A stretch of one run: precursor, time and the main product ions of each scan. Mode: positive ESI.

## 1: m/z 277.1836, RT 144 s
70.0702,6
82.0723,11
84.0855,9
91.0596,14
100.0807,40
116.0761,18
118.0908,31
119.0545,18
120.0861,16
123.0843,9
136.0805,76
169.9352,11
203.9417,6
216.9461,16
234.9558,100
235.9570,19
236.9522,12
252.9640,18

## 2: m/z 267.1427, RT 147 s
74.0663,11
84.0859,8
84.9675,8
103.0603,8
107.0523,8
110.0758,9
120.0852,100
129.1068,5
131.0487,4
132.0854,6
136.0825,5
158.0964,7
166.0896,17
172.0312,5
175.1273,7
188.0637,6

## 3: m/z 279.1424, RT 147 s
70.0719,10
84.0860,9
86.1031,7
91.0595,15
100.0820,16
103.0595,7
110.0760,8
116.0748,18
118.0912,8
119.0543,28
120.0857,17
123.0847,27
130.0941,7
136.0807,100
137.0776,6
156.0851,6
203.9398,8
235.9546,10

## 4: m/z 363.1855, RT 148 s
84.0857,8
86.1017,13
91.0608,9
110.0765,12
119.0536,18
129.1092,11
131.0850,9
136.0801,100
137.0836,8
147.1171,11
159.0800,18
162.0588,9
187.0752,25
212.1073,8
233.0924,10
260.1034,27
278.1172,29
304.0951,86

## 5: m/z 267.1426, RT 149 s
72.0874,4
74.0662,11
84.0493,5
84.0875,7
103.0597,7
110.0751,6
115.0570,4
120.0857,100
131.0530,5
136.0805,9
156.0829,6
158.0995,6
166.0891,18
167.0914,4
175.1253,6
221.1334,5
234.9604,4

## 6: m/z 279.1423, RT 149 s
70.0721,8
84.0865,5
91.0604,10
110.0766,7
116.0759,24
118.0696,3
118.0908,4
119.0546,18
120.0584,3
120.0858,12
121.0837,3
123.0839,4
136.0803,100
137.0836,15
147.0497,4
166.0920,3
213.9286,4
236.9544,3

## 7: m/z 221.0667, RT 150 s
80.0564,4
81.0625,3
107.0658,27
108.0731,63
109.0766,4
110.0753,4
116.0757,2
120.0867,3
130.0922,3
156.0849,2
158.0756,3
159.0847,6
169.0698,5
170.0748,4
176.9829,3
185.0867,82
186.0937,100
187.0956,5

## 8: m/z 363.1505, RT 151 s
84.0882,6
86.0399,14
86.1026,10
110.0771,10
120.0861,8
129.1066,5
136.0810,12
141.0698,10
148.0435,5
162.0588,7
187.0731,5
231.0762,6
232.1062,7
260.1068,27
278.1162,39
279.1237,6
304.0955,100
305.1004,11

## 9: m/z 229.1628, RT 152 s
69.0765,8
70.0718,36
71.0731,5
72.0865,14
84.0864,15
86.1018,61
103.0576,5
110.0785,9
116.0749,100
117.0759,5
130.0673,6
130.0930,10
147.1207,6
156.0842,7
158.0945,5
174.9868,9
175.1230,15
200.9508,5

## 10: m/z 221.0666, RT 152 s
70.0709,3
84.0855,4
107.0657,19
108.0732,66
109.0755,3
119.0541,3
134.9450,4
146.0738,4
156.9777,4
159.0811,6
160.0920,5
169.0683,6
170.0750,7
176.9825,3
185.0559,3
185.0863,78
186.0932,100
187.0985,7

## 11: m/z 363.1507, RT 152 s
84.0864,5
86.0396,11
86.1025,6
110.0759,8
129.1072,4
130.0908,8
136.0811,5
140.0763,4
141.0686,4
144.0865,4
150.0603,7
176.0736,8
231.0736,5
232.1162,4
260.1058,33
278.1168,44
304.0958,100
305.0997,14

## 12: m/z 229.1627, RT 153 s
69.0767,12
70.0722,30
72.0869,8
84.0849,13
86.1017,76
87.1028,4
91.0598,6
110.0773,8
116.0755,100
117.0775,7
130.0932,7
132.0859,4
133.0805,3
136.0780,4
147.1182,5
156.0818,3
159.0974,4
175.1230,9

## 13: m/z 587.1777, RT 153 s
85.0340,6
127.0432,6
145.0528,6
182.0377,17
191.0427,20
200.0495,6
244.1334,6
254.0597,15
263.0640,73
272.0690,68
273.0695,8
344.0902,100
345.0905,9
381.0732,5
423.0858,7
425.1144,51
506.1428,23
587.1691,81

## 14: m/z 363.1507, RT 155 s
84.0512,3
84.0860,5
86.0401,12
110.0763,4
111.0606,3
113.0769,4
147.1178,3
150.0595,7
167.1118,5
205.1025,4
232.1119,7
260.1063,27
261.1105,4
276.1040,3
278.1162,41
279.1185,4
304.0955,100
305.0974,9

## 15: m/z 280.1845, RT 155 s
70.0717,39
74.0660,16
84.0873,66
86.1020,45
101.0762,19
110.0765,19
116.0758,22
129.1074,49
130.0917,61
136.0807,47
137.0628,18
142.1271,32
143.1232,20
147.1169,63
171.1177,23
187.1478,100
195.1189,21
248.1634,29

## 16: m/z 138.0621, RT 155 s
78.0391,26
79.0477,26
80.0542,7
96.0508,33
111.0380,5
124.0431,15
138.0597,100

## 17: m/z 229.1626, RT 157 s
69.0761,4
70.0711,28
71.0755,2
72.0867,5
84.0867,8
86.1022,65
87.1035,3
110.0761,6
116.0756,100
117.0791,6
130.0929,2
149.0647,3
175.1247,3

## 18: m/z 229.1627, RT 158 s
69.0770,4
70.0711,30
72.0868,18
84.0860,10
86.1019,58
87.1030,2
116.0752,100
117.0781,5
120.0854,4
130.0930,3
136.0798,3
147.1184,2
185.0763,3

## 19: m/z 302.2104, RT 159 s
72.0871,6
74.0667,10
84.0504,6
84.0862,13
86.1017,29
100.0807,100
102.0966,10
130.0921,11
132.1067,23
136.0799,10
145.1017,24
146.0853,25
147.1175,7
173.0966,6
185.1689,7
215.1413,6
233.1542,8
259.1708,9

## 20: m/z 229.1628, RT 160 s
69.0761,6
70.0714,34
72.0869,42
84.0860,9
86.1022,69
103.0596,2
110.0767,4
116.0755,100
117.0789,4
120.0856,4
129.1061,3
130.0911,4
132.1060,3
136.0801,5
147.1152,3
175.1263,2
185.0759,2

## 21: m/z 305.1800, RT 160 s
74.0664,5
82.0703,7
84.0870,6
86.1017,10
100.0808,100
101.0832,8
110.0764,9
128.0753,5
130.0913,5
132.1062,12
137.1122,22
145.1018,15
146.0859,30
156.0768,6
221.1682,11
259.1685,10
264.2104,18
266.1896,11

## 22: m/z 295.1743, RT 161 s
70.0707,15
72.0869,10
84.0871,45
86.1020,100
110.0749,18
120.0844,31
129.1066,22
130.0906,35
136.0804,51
137.0636,28
147.1165,24
165.0593,24
166.0577,9
175.1242,10
182.0843,13
201.1275,15
236.1315,19
246.1911,10

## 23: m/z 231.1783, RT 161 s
69.0767,2
70.0715,31
71.0748,5
72.0871,85
73.0903,3
84.0859,6
86.1019,70
87.1045,3
91.0617,2
110.0762,2
116.0758,100
117.0779,6
120.0835,6
130.0915,3
132.1062,7
136.0804,4
158.0952,2
185.0748,2

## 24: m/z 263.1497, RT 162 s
70.0718,15
84.0508,15
84.0854,15
86.1015,45
104.0585,12
107.0540,14
120.0853,42
129.1081,14
130.0883,14
132.0829,13
137.0646,46
142.0693,29
144.0846,21
146.0625,11
159.0979,19
170.0637,100
171.0672,13
188.0744,26

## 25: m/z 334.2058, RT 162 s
74.0657,11
84.0496,11
86.1020,26
102.0602,25
110.0743,6
112.0803,15
120.0850,9
130.0907,100
132.1059,15
136.0795,13
141.0719,7
155.0864,9
157.1017,21
173.0962,18
175.1118,28
197.1324,8
233.1521,14
243.1377,6

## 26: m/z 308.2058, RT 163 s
84.0867,6
86.1019,6
100.0809,4
110.0765,4
137.1118,100
138.1149,8
150.1198,4
205.1736,6
220.1847,10
221.1691,43
222.1724,5
222.1996,6
262.1951,14
264.2106,65
265.2131,10
266.1904,36
267.1929,4
290.1894,4

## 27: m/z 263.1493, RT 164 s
70.0713,17
84.0864,11
86.1024,13
107.0524,6
110.0755,13
115.0570,8
120.0857,30
130.0905,13
136.0816,10
137.0645,6
142.0699,23
144.0856,10
146.0659,8
159.0971,6
170.0648,100
171.0680,14
188.0746,31
189.0760,6

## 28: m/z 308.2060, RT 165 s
70.0710,3
84.0866,4
86.1024,6
110.0763,4
130.0900,4
137.1120,100
138.1149,9
205.1750,5
220.1848,10
221.1690,40
222.1720,5
222.1989,5
262.1953,13
264.2104,62
265.2141,9
266.1898,30
267.1919,5
290.1882,3

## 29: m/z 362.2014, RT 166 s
84.0502,11
84.0863,17
86.1016,44
102.0612,22
110.0767,14
112.0802,14
129.1076,11
132.1064,23
136.0801,12
140.0751,52
141.0728,11
158.0877,17
168.0690,19
197.1327,21
203.1064,100
231.1029,13
232.1748,14
243.1364,21

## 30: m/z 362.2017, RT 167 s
84.0505,26
84.0861,19
86.1016,46
102.0595,30
102.0964,15
110.0759,29
129.1065,15
130.0883,17
132.1076,29
136.0806,17
140.0740,41
158.0873,33
159.0822,15
168.0718,17
197.1320,28
203.1062,100
232.1741,22
243.1384,27

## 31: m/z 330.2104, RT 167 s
70.0710,32
84.0859,13
86.1016,66
110.0768,62
120.0858,22
123.0489,15
129.1063,24
130.0900,26
132.1074,18
136.0813,15
147.1176,24
156.0802,12
173.0962,17
187.1111,13
217.1217,100
218.1252,13
282.1853,43
328.1888,24

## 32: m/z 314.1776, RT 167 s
70.0723,18
72.0864,17
84.0861,24
86.1016,25
110.0763,87
116.0753,20
129.1082,15
136.0815,21
147.1171,20
149.0109,16
156.0809,100
172.1198,27
175.1209,14
209.0303,18
221.1053,27
229.1580,14
249.1019,22
267.1139,23

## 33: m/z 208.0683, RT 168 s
116.0540,12
134.0647,17
144.0490,24
148.0436,4
162.0593,100
163.0622,7

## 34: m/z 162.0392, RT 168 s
79.0593,5
89.0440,30
90.0464,4
91.0598,3
105.0594,5
106.0683,6
107.0532,13
116.0542,100
117.0372,4
117.0608,11
128.0312,3
133.0576,14
134.0651,37
143.0425,9
144.0495,61
145.0528,4
146.0622,9
148.0438,3

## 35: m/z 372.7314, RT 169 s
84.0500,9
84.0867,11
86.1022,39
130.0532,9
136.0809,6
145.0660,7
147.0813,10
162.0592,100
163.0615,8
171.1172,6
175.1227,14
187.1106,6
190.0561,6
199.1853,10
208.0623,11
264.0215,7
269.1281,11
282.0315,9

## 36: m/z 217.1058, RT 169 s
86.1028,5
110.0759,5
116.0536,4
118.0695,4
120.0847,15
130.0683,7
143.0779,13
144.0512,5
144.0846,100
145.0879,5
146.0625,3
155.0642,6
156.0689,3
162.0589,12
169.0798,7
170.0825,4
171.0969,4
217.1024,3

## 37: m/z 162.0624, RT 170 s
79.0599,4
89.0441,37
90.0461,3
91.0595,4
105.0517,4
106.0705,6
107.0538,11
116.0543,100
117.0401,3
117.0592,13
133.0573,10
134.0646,35
135.0685,4
143.0412,2
144.0493,63
145.0539,10
146.0635,2
162.0596,57

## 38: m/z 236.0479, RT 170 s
116.0544,7
133.0577,8
134.0651,11
144.0491,15
146.0656,6
161.0520,10
162.0595,100
163.0631,8
164.0759,5
178.0549,7
192.0371,5
202.0215,8
208.0286,5
208.0649,4
210.0462,9
218.0160,5
220.0303,10
228.0580,10

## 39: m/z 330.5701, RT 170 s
144.0487,4
162.0593,100
163.0623,9
192.0374,4
202.0214,6
208.0643,15
210.0481,7
220.0315,9
228.0584,5
236.0278,4
238.0424,13
246.0114,6
254.0371,7
256.0529,14
264.0212,18
282.0318,41
283.0339,4
300.0424,9

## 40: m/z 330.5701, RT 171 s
134.0654,4
144.0491,4
162.0593,100
163.0626,8
202.0214,7
208.0645,13
210.0481,6
220.0319,9
228.0580,6
236.0277,4
238.0422,15
246.0107,6
254.0362,7
256.0530,14
264.0214,17
282.0318,40
283.0349,4
300.0430,7

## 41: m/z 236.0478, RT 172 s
116.0546,11
133.0570,8
134.0643,11
144.0489,18
146.0641,4
161.0519,11
162.0592,100
163.0609,9
164.0746,8
178.0548,7
192.0383,7
202.0233,8
208.0640,4
210.0469,11
218.0165,5
220.0327,10
228.0598,8
233.9879,5

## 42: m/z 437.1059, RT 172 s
162.0593,40
163.0629,5
190.0538,3
208.0643,15
209.0679,2
230.0462,100
231.0494,13
246.0117,3
256.0525,3
264.0215,9
282.0319,23
283.0350,4
300.0417,4

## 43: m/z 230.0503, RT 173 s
70.0723,16
86.1009,15
107.0546,12
116.0745,19
134.0628,21
143.0774,41
144.0498,19
145.0516,12
146.0641,14
157.0926,12
158.1003,58
159.1035,12
162.0587,100
163.0622,41
164.0656,12
168.0845,13
210.0475,12
226.0451,12

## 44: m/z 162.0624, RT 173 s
79.0600,4
89.0440,36
90.0459,3
91.0599,4
105.0500,4
106.0701,6
107.0542,12
116.0543,100
117.0595,10
133.0566,8
134.0646,34
135.0677,3
144.0495,58
145.0541,5
162.0592,47

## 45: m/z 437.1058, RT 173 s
162.0593,35
163.0628,5
190.0538,4
208.0645,11
230.0460,100
231.0490,11
246.0111,3
256.0524,3
264.0211,8
282.0316,20
283.0357,3
300.0417,3

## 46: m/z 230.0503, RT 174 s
116.0536,14
130.0685,12
134.0621,18
143.0781,37
144.0495,30
144.0853,21
145.0516,17
146.0636,17
154.0710,14
157.0921,14
158.1002,87
159.1052,15
162.0596,100
163.0636,53
168.0838,29
210.0485,15
220.0328,15
228.0582,18

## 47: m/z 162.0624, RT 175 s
79.0591,4
89.0438,40
90.0470,3
91.0598,4
105.0508,4
106.0699,7
107.0544,11
116.0542,100
117.0378,3
117.0592,12
133.0563,7
134.0647,36
135.0677,3
144.0494,61
145.0530,6
146.0628,2
162.0592,47

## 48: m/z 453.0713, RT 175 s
86.1018,27
110.0766,6
120.0851,9
129.1064,7
162.0595,41
163.0623,5
173.1322,5
202.0222,6
208.0639,15
220.0306,7
238.0423,10
245.1889,45
246.0166,15
256.0535,16
264.0222,34
282.0314,100
283.0340,15
300.0433,21

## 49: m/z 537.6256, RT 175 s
162.0595,100
163.0635,9
190.0536,25
203.1071,8
208.0644,79
209.0677,10
236.0426,5
246.0118,6
264.0208,18
282.0318,52
283.0339,7
294.2203,5
300.0429,8
329.1581,5
453.0626,69
454.0655,18
471.0731,29
472.0741,6

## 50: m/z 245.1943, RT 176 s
86.1020,52
116.0545,9
134.0638,11
144.0488,10
155.1222,6
162.0592,100
163.0616,5
174.0259,6
190.0215,5
192.0367,10
202.0218,7
208.0304,5
210.0483,17
218.0154,5
220.0319,14
228.0576,12
236.0256,7
238.0421,21

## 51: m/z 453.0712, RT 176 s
70.0726,9
86.1023,43
120.0850,9
129.1063,10
136.0805,10
162.0586,48
173.1326,13
199.0777,10
208.0633,17
245.1157,14
245.1880,38
246.0110,17
246.1923,9
256.0518,20
264.0213,42
282.0320,100
283.0362,18
300.0422,16

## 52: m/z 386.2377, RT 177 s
86.1029,14
110.0763,100
120.0856,24
129.1074,21
130.0918,14
136.0807,21
143.1228,14
147.1193,12
156.0810,55
162.0583,14
170.0648,11
175.1223,15
208.0659,12
229.1579,11
282.0281,11
340.2255,57
341.2305,15
384.2185,12

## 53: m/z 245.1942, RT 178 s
69.0764,6
84.0862,11
86.1019,100
102.0973,8
120.0858,8
134.0639,10
144.0496,12
155.1222,14
162.0590,81
192.0379,7
208.0316,7
209.0971,8
210.0475,15
218.0161,8
220.0319,17
228.0588,15
236.0259,7
238.0426,18

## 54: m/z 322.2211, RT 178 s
86.1015,9
110.0764,10
130.0903,7
151.1272,100
152.1300,8
162.0606,7
232.0838,7
234.1982,12
235.1833,45
236.1878,8
236.2139,9
260.1230,11
276.2094,17
278.1345,30
278.2258,88
279.2272,13
280.2061,38
303.1310,10

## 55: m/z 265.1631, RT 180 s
70.0712,4
72.0870,18
84.0862,4
86.1030,3
93.0752,2
103.0589,8
116.0754,16
117.0387,2
120.0853,100
121.0893,10
145.0328,9
149.0625,3
166.0901,8
177.0606,12
203.0484,4
221.0589,11
247.0725,5

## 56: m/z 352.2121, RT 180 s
84.0864,30
86.1018,100
110.0762,14
129.1073,80
130.0912,26
136.0794,26
141.1073,29
143.1227,20
147.1173,28
156.1077,57
157.1031,22
173.1318,18
187.1479,73
201.1282,90
209.0969,18
215.1435,32
226.1215,15
261.1589,37

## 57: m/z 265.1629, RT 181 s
70.0719,3
72.0868,25
86.1028,2
103.0593,8
110.0758,3
116.0756,18
120.0855,100
121.0889,9
145.0342,2
149.0645,2
166.0909,11
177.0657,4
221.0595,4
247.0745,2

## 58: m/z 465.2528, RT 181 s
70.0708,46
86.1026,30
100.0807,72
104.0577,62
120.0854,30
129.1064,56
130.0908,76
136.0815,29
147.1172,43
169.1373,90
171.1533,80
197.1321,57
201.1633,40
204.1383,73
227.1059,58
305.1844,100
328.1552,45
399.7242,51

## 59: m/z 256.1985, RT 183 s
84.0852,3
94.0703,3
96.0857,4
107.0906,3
108.0859,6
120.0840,4
122.1010,3
123.1087,3
124.1170,6
132.0483,5
192.1814,3
202.1654,3
212.0571,4
220.1731,52
221.1775,9
225.0572,5
238.1839,100
239.1876,12

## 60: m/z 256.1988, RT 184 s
81.0754,3
82.0718,3
84.0851,3
94.0713,4
96.0863,7
107.0897,4
108.0857,6
110.1006,4
120.0856,3
122.1014,4
132.0481,4
180.1419,3
192.1803,4
220.1735,69
221.1752,8
225.0594,4
238.1834,100
239.1863,12

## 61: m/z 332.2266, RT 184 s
72.0870,10
74.0663,9
86.1014,9
101.0762,14
105.0623,14
110.0756,6
120.0856,11
121.0889,6
128.1119,22
129.1074,10
132.0488,64
133.0535,7
173.1326,100
174.1368,7
187.1481,7
216.1159,6
244.1108,23
330.1220,31

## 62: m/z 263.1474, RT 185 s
70.0715,7
72.0864,2
84.0866,4
86.1016,3
91.0597,4
93.0754,2
103.0589,13
110.0755,6
116.0755,23
120.0853,100
121.0892,8
130.0903,2
161.1370,3
170.0658,3
177.0612,2
184.1367,2
190.0543,3

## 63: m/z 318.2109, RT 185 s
72.0869,14
84.0865,12
86.1014,17
102.0963,40
110.0763,10
114.0963,13
120.0835,8
123.1215,12
128.1124,8
129.1067,8
150.0616,7
159.1170,100
170.0638,15
173.1331,16
231.0797,7
259.1241,7
277.1332,21
316.2152,9

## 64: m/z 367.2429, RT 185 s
84.0862,29
86.1021,28
110.0770,15
120.0855,19
129.1074,13
130.0909,29
136.0807,20
137.0754,12
147.1174,14
179.1220,96
180.1262,14
262.1939,25
263.1841,12
308.1992,15
330.1235,35
348.1348,30
350.2102,100
351.2124,19

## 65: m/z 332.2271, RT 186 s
70.0708,8
72.0869,8
84.0879,9
86.1021,21
101.0766,15
105.0622,28
110.0750,13
120.0864,18
128.1115,18
129.1070,17
132.0491,100
136.0802,10
147.1174,9
170.0649,12
173.1323,94
216.1175,15
244.1115,38
330.1225,41

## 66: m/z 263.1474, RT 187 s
70.0719,7
84.0868,4
86.1015,3
91.0594,2
93.0762,2
103.0597,11
110.0766,5
116.0754,23
120.0852,100
121.0895,8
130.0896,4
146.0643,3
147.1169,3
175.1218,2
190.0535,4
234.1268,4
247.0679,2

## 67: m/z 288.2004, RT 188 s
72.0868,76
84.0863,23
86.1022,60
110.0765,32
120.0856,19
129.1069,100
132.0859,13
132.1064,73
143.1223,53
146.0653,30
156.0840,18
168.0869,15
170.1011,83
171.1064,16
180.0859,14
189.1276,36
216.1053,27
272.0999,14

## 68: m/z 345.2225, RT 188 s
72.0869,36
84.0851,23
86.1020,50
110.0761,27
120.0849,16
127.0913,30
129.1062,24
141.1076,28
142.0909,26
146.0652,24
166.0898,32
169.1000,32
170.0850,17
187.1123,100
201.1276,30
212.0965,19
229.1227,19
329.1164,20

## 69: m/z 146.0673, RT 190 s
77.0447,2
91.0586,11
95.0536,4
101.0428,4
105.0493,8
117.0617,13
118.0679,3
119.0534,4
128.0543,100
129.0502,30
130.0513,3
146.0647,52

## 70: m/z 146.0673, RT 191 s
77.0453,3
91.0593,12
95.0547,4
101.0439,4
103.0608,2
105.0502,6
117.0619,12
118.0686,5
119.0530,2
128.0540,100
129.0518,29
130.0505,3
132.0496,3
146.0641,48

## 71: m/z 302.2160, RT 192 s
72.0864,33
86.1027,37
110.0764,33
120.0856,20
129.1061,15
132.0862,19
132.1054,27
137.0639,22
143.1244,21
144.0835,22
146.0645,58
156.0803,15
159.0959,38
177.0594,16
188.0739,100
203.1432,15
238.0412,14
266.0358,16

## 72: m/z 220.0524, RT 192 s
107.0550,8
110.0756,8
116.0555,6
117.0627,9
118.0698,5
120.0850,9
128.0550,34
129.0564,6
130.0698,9
145.0562,16
146.0646,100
156.0611,13
162.0594,21
169.0299,7
184.0116,10
186.0261,7
202.0210,23
204.0372,6

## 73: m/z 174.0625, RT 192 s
91.0602,8
95.0536,2
103.0611,2
104.0543,11
105.0509,6
117.0604,2
118.0689,8
128.0541,100
129.0527,17
132.0487,34
133.0523,3
146.0645,62
147.0660,6

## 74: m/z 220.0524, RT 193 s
107.0539,12
110.0765,8
117.0638,6
118.0708,12
128.0536,35
130.0700,7
132.0494,16
144.0491,8
146.0642,100
147.0677,8
156.0594,16
162.0220,7
162.0585,23
169.0312,7
174.0236,11
184.0121,6
192.0362,7
202.0214,23

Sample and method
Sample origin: Mus musculus
MS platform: impact
Preparation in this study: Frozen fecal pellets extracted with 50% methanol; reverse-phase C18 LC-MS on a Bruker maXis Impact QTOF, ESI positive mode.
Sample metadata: material: feces; time: day 49 post-infection; latitude and longitude as deposited: 32.84 N, 117.26 W; extract: 50% methanol; infection phase: post; treatment: Trypanosoma cruzi infection (CL+Luc); health: Chagas disease (infected); method: LC-MS C18 positive ESI, maXis Impact
Repository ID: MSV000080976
